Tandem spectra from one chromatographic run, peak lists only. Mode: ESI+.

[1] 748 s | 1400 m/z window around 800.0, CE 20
240.250:100

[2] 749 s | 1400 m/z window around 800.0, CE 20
240.245:100 240.259:55

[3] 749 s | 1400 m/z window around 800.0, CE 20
124.095:100 240.247:92 240.258:70

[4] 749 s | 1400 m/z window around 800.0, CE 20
240.248:100

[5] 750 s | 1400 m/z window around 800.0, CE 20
124.097:100

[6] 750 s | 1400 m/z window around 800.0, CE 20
124.092:86 124.095:100

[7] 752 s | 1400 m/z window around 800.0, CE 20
124.093:100

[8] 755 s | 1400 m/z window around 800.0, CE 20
124.096:100

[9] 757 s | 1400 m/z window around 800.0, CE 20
124.094:100

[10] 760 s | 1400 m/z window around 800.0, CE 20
124.095:100

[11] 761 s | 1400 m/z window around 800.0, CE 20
124.095:100

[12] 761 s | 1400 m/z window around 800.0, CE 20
124.095:100

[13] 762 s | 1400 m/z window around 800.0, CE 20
124.099:100

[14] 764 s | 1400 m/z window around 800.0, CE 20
124.095:100

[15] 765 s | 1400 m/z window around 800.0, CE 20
124.095:100

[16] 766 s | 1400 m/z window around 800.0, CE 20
1476.265:100

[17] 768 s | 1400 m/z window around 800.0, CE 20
124.092:100 124.097:76

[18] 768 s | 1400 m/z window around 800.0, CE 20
124.098:100

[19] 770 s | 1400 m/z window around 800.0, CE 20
124.098:100

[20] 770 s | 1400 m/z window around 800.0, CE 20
124.096:100

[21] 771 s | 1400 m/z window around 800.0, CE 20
124.095:100

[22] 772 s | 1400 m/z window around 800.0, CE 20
124.094:100

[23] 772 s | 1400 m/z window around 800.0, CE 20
124.097:100

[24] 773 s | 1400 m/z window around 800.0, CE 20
124.097:100

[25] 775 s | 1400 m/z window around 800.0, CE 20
124.094:100

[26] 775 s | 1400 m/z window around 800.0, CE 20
124.098:100

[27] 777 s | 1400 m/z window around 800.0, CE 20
124.095:100

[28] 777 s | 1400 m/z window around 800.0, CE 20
124.097:100

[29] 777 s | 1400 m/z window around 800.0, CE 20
124.093:100

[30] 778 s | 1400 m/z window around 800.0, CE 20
124.092:76 124.097:100

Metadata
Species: Centella asiatica
Mass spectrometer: Waters Synapt-XS
Run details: callus colour: white; treatment: white fluorescent light; material: callus; extract: methanol; method: HSS T3 C18 reversed phase, positive ESI, Synapt XS; chromatography: Reversed phase; ACQUITY UPLC HSS T3 (150 x 2.1mm,1.8um)
Project: Reprogramming the metabolome of Centella asiatica (L.) Urban callus: Profiling of newly synthesized cryptic anthocyanins triggered by LED light exposure
Repository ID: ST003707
